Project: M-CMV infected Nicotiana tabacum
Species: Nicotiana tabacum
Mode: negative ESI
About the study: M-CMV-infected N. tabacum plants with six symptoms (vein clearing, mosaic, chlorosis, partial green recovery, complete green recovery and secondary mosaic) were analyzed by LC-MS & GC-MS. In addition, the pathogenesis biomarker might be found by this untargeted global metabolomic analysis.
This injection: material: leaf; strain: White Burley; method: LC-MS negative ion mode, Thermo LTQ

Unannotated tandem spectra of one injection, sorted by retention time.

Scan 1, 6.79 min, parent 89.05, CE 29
> 87.94, 105
> 88.76, 1000

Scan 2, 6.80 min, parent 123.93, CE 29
> 61.66, 1000
> 79.23, 245
> 79.86, 423
> 91.74, 62
> 104.13, 74
> 104.96, 131
> 105.73, 38
> 123.96, 513

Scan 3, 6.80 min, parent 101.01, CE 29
> 72.93, 16
> 81.92, 33
> 82.88, 5
> 100.86, 1000

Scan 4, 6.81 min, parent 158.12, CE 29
> 111.72, 13
> 112.92, 17
> 138.85, 20
> 139.91, 5
> 141.06, 7
> 158.08, 1000

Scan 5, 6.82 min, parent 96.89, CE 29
> 52.73, 27
> 96.74, 1000

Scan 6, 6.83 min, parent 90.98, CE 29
> 90.69, 1000

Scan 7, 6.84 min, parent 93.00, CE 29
> 73.96, 11
> 92.86, 1000

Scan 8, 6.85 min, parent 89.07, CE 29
> 87.88, 106
> 88.69, 1000

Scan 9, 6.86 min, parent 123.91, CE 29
> 61.67, 1000
> 79.03, 187
> 79.69, 630
> 91.72, 41
> 103.82, 63
> 104.98, 101
> 105.87, 36
> 123.86, 324

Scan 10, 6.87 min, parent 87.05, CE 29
> 85.74, 107
> 86.65, 1000

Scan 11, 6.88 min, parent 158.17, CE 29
> 110.87, 7
> 111.94, 21
> 113.03, 17
> 138.94, 16
> 158.06, 1000

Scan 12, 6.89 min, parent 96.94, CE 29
> 52.73, 21
> 96.75, 1000

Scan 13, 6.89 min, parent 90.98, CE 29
> 89.89, 62
> 90.78, 1000

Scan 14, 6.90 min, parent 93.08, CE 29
> 73.55, 11
> 92.77, 1000

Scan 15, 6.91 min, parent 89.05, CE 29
> 87.94, 93
> 88.85, 1000

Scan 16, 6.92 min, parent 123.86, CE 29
> 61.75, 1000
> 78.13, 55
> 79.67, 873
> 104.83, 127
> 123.90, 511

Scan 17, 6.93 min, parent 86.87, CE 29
> 85.82, 135
> 86.66, 1000

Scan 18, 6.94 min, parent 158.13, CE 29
> 111.10, 8
> 111.83, 17
> 112.82, 25
> 128.88, 16
> 138.93, 12
> 140.05, 7
> 158.08, 1000

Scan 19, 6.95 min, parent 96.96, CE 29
> 52.72, 38
> 96.65, 1000

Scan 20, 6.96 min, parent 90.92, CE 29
> 71.92, 2
> 88.95, 1
> 90.76, 1000

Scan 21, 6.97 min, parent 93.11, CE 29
> 60.56, 13
> 71.96, 1
> 92.75, 1000

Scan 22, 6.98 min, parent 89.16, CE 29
> 88.71, 1000

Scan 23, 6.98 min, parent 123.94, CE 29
> 61.75, 1000
> 79.14, 155
> 79.82, 605
> 103.84, 65
> 104.87, 141
> 123.81, 419

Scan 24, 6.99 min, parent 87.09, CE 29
> 85.79, 95
> 86.71, 1000

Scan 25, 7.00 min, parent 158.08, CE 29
> 96.92, 11
> 111.87, 16
> 112.89, 21
> 130.02, 9
> 138.93, 16
> 141.05, 7
> 157.95, 1000

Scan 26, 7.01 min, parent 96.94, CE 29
> 52.70, 39
> 96.72, 1000

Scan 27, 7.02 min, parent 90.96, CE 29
> 72.88, 2
> 90.83, 1000

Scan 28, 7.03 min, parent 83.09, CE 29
> 82.78, 1000

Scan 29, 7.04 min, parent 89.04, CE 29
> 87.90, 104
> 88.83, 1000

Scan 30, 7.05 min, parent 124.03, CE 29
> 61.77, 1000
> 79.51, 691
> 96.80, 35
> 104.69, 147
> 123.83, 359

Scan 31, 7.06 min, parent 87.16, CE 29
> 86.73, 1000

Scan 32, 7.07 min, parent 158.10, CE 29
> 97.91, 6
> 111.93, 17
> 112.97, 24
> 113.95, 12
> 114.86, 6
> 129.12, 6
> 138.93, 22
> 139.96, 8
> 140.86, 13
> 157.99, 1000

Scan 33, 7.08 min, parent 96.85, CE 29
> 52.64, 35
> 96.78, 1000

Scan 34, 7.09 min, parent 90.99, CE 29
> 58.94, 1
> 73.09, 1
> 90.80, 1000

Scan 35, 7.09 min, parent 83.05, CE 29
> 82.64, 1000

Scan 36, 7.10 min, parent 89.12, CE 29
> 58.95, 3
> 88.82, 1000

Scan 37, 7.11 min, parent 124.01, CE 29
> 61.65, 1000
> 79.46, 767
> 92.66, 31
> 104.93, 115
> 105.85, 53
> 123.83, 570

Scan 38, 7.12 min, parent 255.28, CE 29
> 162.13, 26
> 169.24, 28
> 174.94, 30
> 191.92, 52
> 192.92, 47
> 193.70, 21
> 211.01, 91
> 212.87, 63
> 226.28, 26
> 226.93, 49
> 228.84, 92
> 230.77, 168
> 232.63, 42
> 234.00, 43
> 236.53, 111
> 237.18, 275
> 238.24, 62
> 239.27, 38
> 240.85, 69
> 242.82, 65
> 245.88, 27
> 255.34, 1000

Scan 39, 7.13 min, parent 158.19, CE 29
> 96.87, 5
> 111.14, 7
> 111.84, 16
> 112.81, 20
> 113.89, 9
> 128.86, 7
> 139.02, 19
> 158.06, 1000

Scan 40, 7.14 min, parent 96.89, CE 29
> 52.68, 35
> 94.02, 1
> 96.71, 1000

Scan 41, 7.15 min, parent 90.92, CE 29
> 72.97, 1
> 90.63, 1000

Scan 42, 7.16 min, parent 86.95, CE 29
> 85.77, 114
> 86.73, 1000

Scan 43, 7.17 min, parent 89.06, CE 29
> 87.81, 73
> 88.72, 1000

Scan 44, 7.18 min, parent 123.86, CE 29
> 59.66, 30
> 61.67, 1000
> 79.65, 961
> 92.95, 40
> 103.82, 68
> 104.84, 140
> 123.91, 562

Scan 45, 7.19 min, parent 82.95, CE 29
> 82.00, 36
> 82.76, 1000

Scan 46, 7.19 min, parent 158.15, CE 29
> 96.88, 9
> 110.93, 13
> 111.95, 10
> 112.99, 29
> 115.00, 11
> 128.94, 14
> 138.80, 26
> 158.06, 1000

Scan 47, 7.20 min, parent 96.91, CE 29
> 52.58, 25
> 96.72, 1000

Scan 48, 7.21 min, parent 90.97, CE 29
> 72.91, 1
> 88.94, 3
> 90.79, 1000

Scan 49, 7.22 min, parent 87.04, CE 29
> 85.86, 93
> 86.68, 1000

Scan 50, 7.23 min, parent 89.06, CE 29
> 87.82, 102
> 88.92, 1000

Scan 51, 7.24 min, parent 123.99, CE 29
> 59.72, 32
> 61.78, 1000
> 79.11, 181
> 79.76, 440
> 103.82, 38
> 104.83, 40
> 123.86, 364

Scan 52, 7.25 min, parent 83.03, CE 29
> 81.84, 32
> 82.88, 1000

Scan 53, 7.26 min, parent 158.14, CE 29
> 97.08, 7
> 111.75, 14
> 112.89, 19
> 113.97, 12
> 129.03, 7
> 130.05, 5
> 139.09, 23
> 140.98, 5
> 158.02, 1000

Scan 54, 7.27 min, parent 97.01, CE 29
> 52.68, 32
> 96.66, 1000

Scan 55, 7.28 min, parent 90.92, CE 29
> 59.92, 1
> 73.01, 1
> 90.78, 1000

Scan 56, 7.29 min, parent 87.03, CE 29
> 85.92, 129
> 86.71, 1000

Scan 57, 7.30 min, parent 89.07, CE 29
> 87.75, 70
> 88.76, 1000

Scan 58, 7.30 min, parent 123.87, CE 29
> 59.79, 31
> 61.78, 1000
> 79.04, 226
> 79.76, 779
> 103.96, 33
> 104.82, 147
> 123.87, 690

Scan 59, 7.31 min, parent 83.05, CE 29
> 81.82, 30
> 82.80, 1000

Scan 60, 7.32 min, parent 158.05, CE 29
> 110.92, 9
> 111.79, 14
> 112.98, 22
> 139.10, 26
> 140.05, 6
> 141.05, 6
> 158.13, 1000

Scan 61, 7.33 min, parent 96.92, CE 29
> 52.75, 32
> 96.69, 1000

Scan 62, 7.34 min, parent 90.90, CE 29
> 70.94, 1
> 90.78, 1000

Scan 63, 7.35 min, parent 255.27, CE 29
> 116.11, 65
> 127.06, 48
> 128.93, 32
> 151.90, 57
> 176.07, 39
> 210.33, 35
> 211.05, 40
> 211.93, 16
> 212.84, 129
> 221.97, 34
> 227.93, 12
> 230.97, 49
> 236.48, 87
> 237.31, 171
> 238.09, 39
> 239.14, 34
> 241.44, 81
> 246.37, 152
> 255.20, 1000
